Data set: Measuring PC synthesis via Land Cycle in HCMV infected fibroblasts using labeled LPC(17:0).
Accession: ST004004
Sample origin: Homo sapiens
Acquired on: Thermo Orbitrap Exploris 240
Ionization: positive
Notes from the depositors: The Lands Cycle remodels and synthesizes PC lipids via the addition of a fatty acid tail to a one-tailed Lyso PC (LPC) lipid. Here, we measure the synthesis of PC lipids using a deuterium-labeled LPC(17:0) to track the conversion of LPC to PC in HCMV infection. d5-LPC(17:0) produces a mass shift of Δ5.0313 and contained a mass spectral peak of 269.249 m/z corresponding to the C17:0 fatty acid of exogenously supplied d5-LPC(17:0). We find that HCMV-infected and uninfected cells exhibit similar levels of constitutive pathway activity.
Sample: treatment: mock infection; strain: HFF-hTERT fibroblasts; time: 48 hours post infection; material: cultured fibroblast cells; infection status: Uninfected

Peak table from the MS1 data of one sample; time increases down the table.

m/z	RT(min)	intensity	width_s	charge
1019.975	14.52	5.1e4	5	-
258.270	14.54	8.4e4	132	-
1425.891	14.60	7.9e4	5	2
878.815	14.64	7.1e4	12	-
1263.187	14.71	1.4e5	5	1
904.832	14.71	9.5e4	31	-
1462.399	14.71	6.1e4	4	2
484.275	14.72	6.0e4	86	-
1006.951	14.74	5.8e4	5	1
1032.967	14.78	9.9e4	4	1
1117.061	14.78	5.3e4	3	1
962.909	14.79	5.2e4	12	-
1499.908	14.80	1.2e5	4	1
1500.410	14.80	9.6e4	4	2
1536.419	14.90	5.7e4	3	2
904.832	14.94	9.6e4	18	-
769.673	14.94	5.0e4	137	-
760.584	14.97	5.4e5	4	1
786.600	14.97	2.5e5	7	-
788.616	14.97	2.0e5	4	-
461.290	15.01	4.9e4	34	-
665.569	15.02	5.4e4	65	-
1611.438	15.08	7.6e4	3	2
1034.982	15.09	7.3e4	4	-
1331.250	15.15	2.7e5	5	1
1415.343	15.15	6.7e4	4	1
1336.205	15.15	5.4e4	4	1
1647.948	15.16	6.4e4	4	1
1648.448	15.16	5.1e4	4	2
611.413	15.16	4.9e4	98	-
492.425	15.26	8.2e4	111	-
1684.958	15.26	5.8e4	4	1
878.817	15.28	9.2e4	74	-
962.910	15.31	6.6e4	26	-
1722.465	15.32	5.0e4	4	-
1724.464	15.34	5.7e4	3	-
962.909	15.38	6.7e4	35	-
1759.475	15.39	6.3e4	3	1
1759.975	15.39	5.8e4	3	1
601.486	15.46	6.0e4	247	-
